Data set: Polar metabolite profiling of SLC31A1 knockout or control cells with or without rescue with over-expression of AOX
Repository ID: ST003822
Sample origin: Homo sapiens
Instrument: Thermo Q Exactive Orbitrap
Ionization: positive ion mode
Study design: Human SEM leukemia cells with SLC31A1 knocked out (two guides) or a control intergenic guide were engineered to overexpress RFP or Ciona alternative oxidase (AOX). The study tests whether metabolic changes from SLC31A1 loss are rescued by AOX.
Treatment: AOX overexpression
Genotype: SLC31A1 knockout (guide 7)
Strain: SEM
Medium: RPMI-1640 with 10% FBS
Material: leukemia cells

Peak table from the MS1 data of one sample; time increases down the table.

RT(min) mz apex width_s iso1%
8.56 141.139 5.0e4 10 -
8.59 294.109 2.4e5 10 -
8.59 257.997 1.4e5 10 -
8.59 342.091 8.3e4 10 -
8.59 375.197 7.7e4 10 -
8.59 290.134 7.1e4 13 -
8.59 510.145 7.0e4 13 -
8.59 138.091 6.1e4 9 -
8.59 163.075 4.9e4 7 -
8.59 168.069 4.6e4 9 -
8.61 251.124 3.4e5 13 -
8.61 135.096 3.1e5 12 -
8.61 175.072 2.1e5 13 -
8.61 688.107 1.3e5 7 -
8.61 86.096 1.1e5 9 -
8.61 89.071 7.8e4 31 -
8.61 101.060 6.3e4 21 -
8.63 280.092 3.3e5 9 -
8.63 463.088 2.0e5 16 -
8.63 128.143 1.5e5 36 -
8.63 133.074 1.2e5 12 -
8.63 461.357 9.1e4 25 -
8.63 165.113 8.9e4 36 -
8.63 159.186 7.9e4 22 -
8.66 259.107 3.2e5 13 -
8.66 132.027 1.2e5 12 -
8.66 177.160 7.1e4 9 -
8.66 123.040 5.9e4 22 -
8.68 164.085 3.9e5 28 -
8.68 110.071 3.0e5 30 -
8.68 164.091 2.2e5 24 -
8.68 480.114 1.7e5 15 -
8.68 287.076 1.3e5 16 -
8.68 188.103 1.2e5 12 -
8.68 377.070 1.0e5 31 -
8.68 71.073 9.4e4 12 -
8.68 163.133 8.2e4 40 -
8.68 164.067 8.1e4 28 -
8.68 433.330 7.1e4 24 -
8.71 189.196 3.8e5 30 -
8.71 86.096 1.4e5 7 -
8.71 98.984 1.4e5 22 -
8.73 368.098 3.7e5 12 -
8.73 319.063 3.7e5 24 -
8.73 232.042 2.9e5 18 -
8.73 261.060 2.8e5 19 -
8.73 333.064 2.6e5 24 -
8.73 373.053 2.6e5 12 -
8.73 267.118 1.9e5 50 -
8.73 246.108 1.6e5 19 -
8.73 285.058 1.5e5 28 -
8.73 201.051 1.5e5 16 -
8.73 404.128 1.5e5 95 -
8.73 315.069 1.5e5 22 -
8.73 367.099 1.4e5 19 -
8.73 351.071 1.4e5 9 -
8.73 431.092 1.3e5 27 -
8.73 456.070 1.2e5 12 -
8.73 127.020 1.1e5 10 -
8.73 458.085 1.1e5 18 -
8.73 401.068 8.9e4 40 -
8.73 350.001 8.7e4 6 -
8.76 377.117 3.8e5 16 -
8.76 260.076 3.4e5 22 -
8.76 291.069 3.3e5 21 -
8.76 148.004 3.0e5 19 -
8.76 405.099 2.6e5 25 -
8.76 773.069 2.5e5 6 -
8.76 156.029 2.5e5 19 -
8.76 501.066 2.4e5 7 -
8.76 202.035 2.3e5 13 -
8.76 332.096 2.3e5 16 -
8.76 208.081 2.2e5 25 -
8.76 513.145 2.2e5 15 -
8.76 105.110 2.1e5 19 -
8.76 284.097 2.0e5 19 -
8.76 398.031 2.0e5 10 -
8.76 362.107 2.0e5 30 -
8.76 273.071 2.0e5 16 -
8.76 333.106 1.9e5 15 -
8.76 289.054 1.8e5 16 -
8.76 387.102 1.7e5 22 -
8.76 523.047 1.7e5 10 -
8.76 436.107 1.7e5 22 -
8.76 318.092 1.6e5 9 -
8.76 314.108 1.6e5 22 -
8.76 611.082 1.6e5 15 -
8.76 552.102 1.5e5 21 -
8.76 233.065 1.5e5 21 -
8.76 246.061 1.5e5 19 -
8.76 562.104 1.3e5 9 -
8.76 176.055 1.3e5 19 -
8.76 108.011 1.3e5 9 -
8.76 376.050 1.1e5 6 -
8.76 626.075 1.0e5 6 -
8.76 253.032 1.0e5 9 -
8.76 407.128 1.0e5 18 -
8.76 405.207 9.2e4 13 -
8.76 347.107 8.5e4 10 -
8.76 183.040 8.2e4 9 -
8.76 422.140 7.7e4 22 -
8.76 317.047 7.7e4 16 -
8.76 144.138 7.1e4 34 -
8.76 158.081 6.8e4 33 -
8.78 307.065 1.9e5 22 -
8.78 333.102 1.4e5 10 -
8.78 736.097 1.3e5 9 -
8.78 234.061 1.1e5 43 -
8.78 370.096 9.4e4 16 -
8.78 323.060 8.7e4 24 -
8.81 95.013 3.3e5 21 -
8.81 450.104 1.6e5 15 -
8.81 97.027 1.4e5 16 -
8.81 143.048 1.4e5 13 -
8.81 350.107 1.3e5 44 -
8.81 333.069 1.0e5 10 -
8.81 398.015 9.0e4 19 -
8.81 451.118 8.6e4 13 -
8.81 180.087 7.8e4 12 -
8.81 187.071 7.4e4 12 -
8.83 306.081 2.7e5 25 -
8.83 218.066 2.5e5 27 -
8.83 304.065 2.4e5 37 -
8.83 249.060 2.3e5 18 -
8.83 255.016 2.2e5 18 -
8.83 282.081 1.9e5 30 -
8.83 279.070 1.7e5 18 -
8.83 158.045 1.4e5 21 -
8.83 378.102 1.1e5 40 -
8.83 335.014 1.1e5 12 -
8.83 101.017 8.8e4 25 -
8.86 199.021 3.7e5 19 -
8.86 324.091 3.5e5 19 -
8.86 374.129 3.2e5 12 -
8.86 408.112 1.9e5 46 -
8.86 128.034 1.6e5 36 -
8.86 258.054 1.5e5 22 -
8.86 390.102 1.4e5 40 -
8.86 406.096 1.3e5 18 -
8.86 154.050 1.3e5 33 -
8.86 447.111 1.3e5 39 -
8.86 289.103 1.0e5 12 -
8.86 395.025 1.0e5 12 -
8.86 485.074 9.4e4 15 -
8.86 351.055 8.0e4 21 -
8.86 212.103 6.7e4 28 -
8.88 486.071 4.0e5 19 23
8.88 426.047 3.7e5 10 -
8.88 97.028 3.6e5 9 -
8.88 72.081 3.5e5 15 -
8.88 329.144 2.3e5 18 -
8.88 532.088 1.8e5 15 -
8.88 430.063 1.5e5 16 -
8.88 113.023 1.2e5 24 -
8.88 365.106 1.2e5 97 -
8.88 320.097 1.1e5 40 -
8.88 243.050 1.0e5 22 -
8.88 251.185 1.0e5 38 -
8.88 389.069 8.8e4 21 -
8.91 399.011 2.8e5 34 -
8.91 147.069 2.6e5 15 -
8.91 394.144 1.6e5 37 -
8.91 181.097 1.5e5 37 -
8.91 270.054 1.4e5 25 -
8.91 435.018 1.3e5 19 -
8.91 391.017 1.3e5 27 -
8.91 366.101 1.3e5 22 -
8.91 474.080 1.2e5 13 -
8.91 112.023 1.2e5 12 -
8.91 92.016 1.2e5 12 -
8.91 343.113 1.0e5 40 -
8.91 393.081 9.5e4 15 -
8.93 312.092 2.9e5 37 -
8.93 237.006 2.2e5 18 -
8.93 248.035 1.7e5 13 -
8.93 398.127 1.6e5 107 -
8.93 416.066 1.5e5 28 -
8.93 98.984 1.4e5 12 -
8.93 442.117 1.4e5 13 -
8.93 375.039 1.4e5 31 -
8.93 146.980 1.2e5 47 -
8.93 203.055 9.7e4 19 -
8.93 159.029 9.5e4 15 -
8.96 394.077 3.4e5 21 -
8.96 446.085 2.7e5 15 -
8.96 327.070 1.4e5 24 -
8.96 329.086 1.1e5 30 -
8.96 311.050 9.7e4 9 -
8.98 428.138 3.8e5 19 -
8.98 414.123 1.9e5 34 -
8.98 73.789 1.7e5 7 -
8.98 276.998 1.6e5 22 -
8.98 693.130 1.3e5 33 -
8.98 365.081 1.1e5 25 -
9.00 339.070 2.7e5 40 -
9.00 848.125 2.7e5 10 35
9.00 85.052 1.9e5 9 -
9.00 111.055 1.6e5 52 -
9.00 277.074 1.4e5 22 -
9.00 351.042 9.5e4 10 -
